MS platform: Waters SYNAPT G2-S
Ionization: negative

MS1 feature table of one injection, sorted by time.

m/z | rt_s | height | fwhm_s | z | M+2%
238.869 | 456 | 2.7e2 | 25 | - | -
214.912 | 456 | 2.1e2 | 6 | - | -
211.134 | 457 | 5.7e2 | 5 | - | -
555.175 | 457 | 5.6e2 | 4 | - | -
341.196 | 457 | 5.0e2 | 9 | - | -
549.158 | 457 | 3.2e2 | 4 | - | -
345.228 | 459 | 4.0e2 | 6 | - | -
281.620 | 459 | 3.7e2 | 13 | - | -
809.537 | 460 | 9.3e2 | 4 | - | -
915.488 | 460 | 8.6e2 | 4 | - | -
584.233 | 460 | 8.2e2 | 11 | - | -
481.211 | 460 | 7.0e2 | 10 | - | -
527.234 | 460 | 6.5e2 | 6 | - | -
307.190 | 460 | 3.4e2 | 9 | - | -
431.170 | 460 | 2.7e2 | 17 | - | -
429.155 | 460 | 2.3e2 | 8 | - | -
385.222 | 461 | 9.4e2 | 5 | - | -
453.210 | 461 | 5.4e2 | 6 | - | -
377.179 | 461 | 4.1e2 | 11 | - | -
454.215 | 461 | 3.8e2 | 11 | - | -
339.180 | 461 | 3.6e2 | 6 | - | -
838.991 | 464 | 9.4e2 | 8 | 3 | -
295.227 | 464 | 7.1e2 | 15 | - | -
550.169 | 464 | 5.3e2 | 9 | - | -
839.071 | 464 | 5.2e2 | 8 | - | -
839.490 | 464 | 5.1e2 | 9 | - | -
838.710 | 464 | 4.2e2 | 9 | - | -
287.610 | 465 | 5.2e2 | 8 | - | -
840.356 | 465 | 5.0e2 | 10 | - | -
552.170 | 465 | 4.4e2 | 8 | - | -
425.289 | 466 | 4.9e2 | 5 | - | -
308.098 | 466 | 4.6e2 | 11 | - | -
600.226 | 466 | 3.7e2 | 28 | - | -
839.395 | 467 | 7.5e2 | 10 | - | -
839.203 | 467 | 7.4e2 | 9 | - | -
839.141 | 467 | 7.1e2 | 8 | - | -
524.357 | 467 | 6.7e2 | 11 | - | -
842.561 | 467 | 6.5e2 | 9 | - | -
586.188 | 467 | 5.5e2 | 9 | - | -
840.387 | 467 | 5.3e2 | 8 | - | -
856.527 | 467 | 5.1e2 | 13 | - | -
195.906 | 467 | 4.5e2 | 12 | - | -
467.311 | 467 | 3.7e2 | 10 | - | -
325.147 | 467 | 3.6e2 | 8 | - | -
529.184 | 467 | 3.2e2 | 10 | - | -
553.209 | 469 | 7.7e2 | 4 | - | -
505.270 | 469 | 7.4e2 | 3 | - | -
521.263 | 469 | 2.7e2 | 4 | - | -
555.209 | 470 | 6.1e2 | 8 | - | -
1177.488 | 470 | 4.0e2 | 8 | - | -
623.197 | 470 | 3.9e2 | 13 | - | -
999.443 | 470 | 3.4e2 | 4 | - | -
669.199 | 471 | 8.5e2 | 9 | - | -
883.188 | 471 | 8.1e2 | 11 | - | -
209.118 | 471 | 7.9e2 | 6 | - | -
341.196 | 471 | 7.0e2 | 6 | - | -
809.185 | 471 | 5.6e2 | 6 | - | -
637.170 | 471 | 5.5e2 | 6 | - | -
627.213 | 471 | 5.3e2 | 7 | - | -
345.227 | 471 | 4.3e2 | 6 | - | -
737.182 | 471 | 3.8e2 | 6 | - | -
705.149 | 471 | 3.5e2 | 6 | - | -
587.278 | 471 | 3.3e2 | 6 | - | -
671.196 | 471 | 3.0e2 | 13 | - | -
637.160 | 472 | 5.4e2 | 8 | - | -
471.235 | 472 | 4.0e2 | 8 | - | -
951.177 | 472 | 2.8e2 | 8 | - | -
381.227 | 472 | 2.2e2 | 8 | - | -
877.403 | 472 | 1.6e2 | 6 | - | -
403.248 | 474 | 7.8e2 | 5 | - | -
515.120 | 474 | 6.4e2 | 7 | - | -
343.211 | 474 | 6.1e2 | 8 | - | -
541.239 | 474 | 6.0e2 | 5 | - | -
616.188 | 474 | 4.0e2 | 14 | - | -
232.924 | 474 | 3.8e2 | 40 | - | -
267.120 | 474 | 2.4e2 | 6 | - | -
199.134 | 475 | 7.0e2 | 8 | - | -
311.222 | 475 | 4.2e2 | 9 | - | -
884.193 | 475 | 2.8e2 | 6 | - | -
411.198 | 475 | 2.3e2 | 4 | - | -
413.194 | 475 | 2.2e2 | 5 | - | -
178.050 | 475 | 1.8e2 | 10 | - | -
695.199 | 476 | 3.4e2 | 7 | - | -
157.012 | 476 | 2.5e2 | 20 | - | -
221.116 | 476 | 2.4e2 | 11 | - | -
187.097 | 476 | 2.2e2 | 15 | - | -
197.118 | 477 | 2.0e2 | 11 | - | -
395.204 | 478 | 8.7e2 | 13 | - | -
171.102 | 478 | 8.0e2 | 10 | - | -
452.921 | 478 | 6.9e2 | 37 | - | -
397.225 | 478 | 3.1e2 | 8 | - | -
705.160 | 478 | 2.4e2 | 7 | - | -
491.232 | 479 | 5.2e2 | 13 | - | -
582.878 | 479 | 2.8e2 | 17 | - | -
137.024 | 479 | 2.1e2 | 15 | - | -
304.913 | 479 | 1.9e2 | 13 | - | -
283.191 | 479 | 1.9e2 | 11 | - | -
249.111 | 480 | 7.1e2 | 9 | - | -
281.619 | 480 | 3.6e2 | 21 | - | -
227.129 | 480 | 3.5e2 | 10 | - | -
